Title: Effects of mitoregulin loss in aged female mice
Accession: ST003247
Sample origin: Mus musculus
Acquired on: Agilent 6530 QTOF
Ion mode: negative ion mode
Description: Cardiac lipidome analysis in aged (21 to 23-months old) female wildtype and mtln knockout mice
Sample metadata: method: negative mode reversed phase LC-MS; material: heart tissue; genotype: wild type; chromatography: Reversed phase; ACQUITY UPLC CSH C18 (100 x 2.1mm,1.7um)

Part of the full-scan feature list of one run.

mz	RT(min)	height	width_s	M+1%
1520.0	11.87	6.9e2	14	88
1496.0	11.92	4.0e4	6	94
747.5	11.92	6.7e3	6	44
748.0	11.92	6.1e3	6	18
1517.9	11.92	1.0e3	9	101
731.7	11.98	1.1e4	6	47
813.6	12.00	5.1e3	5	45
126.9	12.01	3.1e3	13	-
585.3	12.04	8.2e2	45	-
1522.0	12.05	1.6e3	7	93
1546.0	12.06	1.6e3	8	93
804.6	12.08	1.8e3	7	57
722.7	12.08	7.1e2	6	-
1472.0	12.11	1.5e3	14	86
1421.9	12.13	1.7e3	7	89
1448.0	12.20	4.6e4	7	90
724.0	12.20	4.5e3	6	18
723.5	12.21	5.3e3	6	41
1469.9	12.21	1.3e3	9	77
1474.0	12.32	3.0e3	8	86
736.5	12.32	6.9e2	9	40
737.0	12.33	6.3e2	6	-
1498.0	12.34	1.6e4	8	93
748.5	12.34	2.8e3	9	51
749.0	12.34	2.5e3	9	21
1520.0	12.36	6.9e2	9	86
1524.0	12.41	1.2e3	9	97
1424.0	12.56	1.5e3	9	84
724.5	12.62	2.9e3	8	47
725.0	12.62	2.6e3	8	18
1473.0	12.62	1.1e3	11	-
1450.0	12.63	3.2e4	8	90
1472.0	12.65	1.1e3	11	-
1476.0	12.72	3.0e3	9	86
862.7	12.72	5.8e2	12	66
1500.0	12.75	1.7e3	9	91
211.9	12.89	6.7e2	10	-
1426.0	13.01	1.4e3	9	75
1452.0	13.02	1.1e4	9	86
725.5	13.02	1.3e3	9	46
1474.0	13.03	9.8e2	11	83
726.0	13.04	1.1e3	9	-
1478.0	13.08	1.7e3	9	84
211.9	13.28	9.1e2	23	-
276.8	13.30	6.4e2	17	-
1428.0	13.39	9.7e2	9	90
1454.0	13.42	9.3e2	9	81
181.1	13.59	1.1e3	11	-
130.0	13.62	5.5e2	22	-
1404.0	13.73	5.9e2	8	73
211.9	13.75	9.5e2	15	-
276.8	13.75	7.2e2	14	-
181.1	13.88	7.1e2	9	-
113.0	13.99	4.8e3	10	-
181.1	13.99	1.3e3	13	-
230.0	13.99	7.4e2	14	-
179.1	13.99	5.7e2	11	-
249.0	14.01	6.9e2	11	-
958.9	14.19	6.1e2	6	64
1053.9	14.26	1.0e4	5	71
276.8	14.27	1.6e3	11	-
211.9	14.31	1.2e3	16	-
181.1	14.37	1.2e3	4	-
230.0	14.38	5.8e2	9	-
179.1	14.38	5.5e2	8	-
113.0	14.39	3.5e3	9	-
377.3	14.39	1.5e3	26	25
130.0	14.45	5.8e2	12	-
1053.9	14.50	9.1e2	5	70
774.5	14.69	6.7e2	33	-
804.6	14.70	7.1e2	32	46
762.5	14.71	1.2e3	34	-
878.6	14.72	4.3e3	26	53
790.5	14.72	4.1e3	31	45
854.6	14.72	1.2e3	23	22
788.5	14.72	8.5e2	25	55
850.6	14.74	3.9e3	34	52
746.5	14.74	8.6e2	26	-
855.6	14.74	6.2e2	32	-
766.5	14.75	7.1e2	35	51
763.5	14.75	5.6e2	36	54
826.6	14.76	7.1e2	36	54
747.5	14.80	6.2e2	34	-
380.7	14.88	5.5e2	43	-
126.9	14.97	8.6e3	55	-
1190.1	15.00	3.0e3	4	96
147.0	15.01	1.7e3	51	-
211.9	15.04	2.5e3	70	-
131.0	15.07	1.1e3	41	-
1258.1	15.09	8.6e3	4	102
966.0	15.12	6.4e3	4	-
444.6	15.17	8.0e2	69	-
1326.2	15.19	2.3e3	4	100
276.8	15.28	3.1e3	65	-
181.1	15.32	6.4e2	37	-
341.9	17.47	8.1e2	78	-
316.9	17.66	7.3e2	4	-
181.0	17.66	5.6e2	6	-
113.0	17.67	7.5e3	6	-
249.0	17.67	1.1e3	4	-
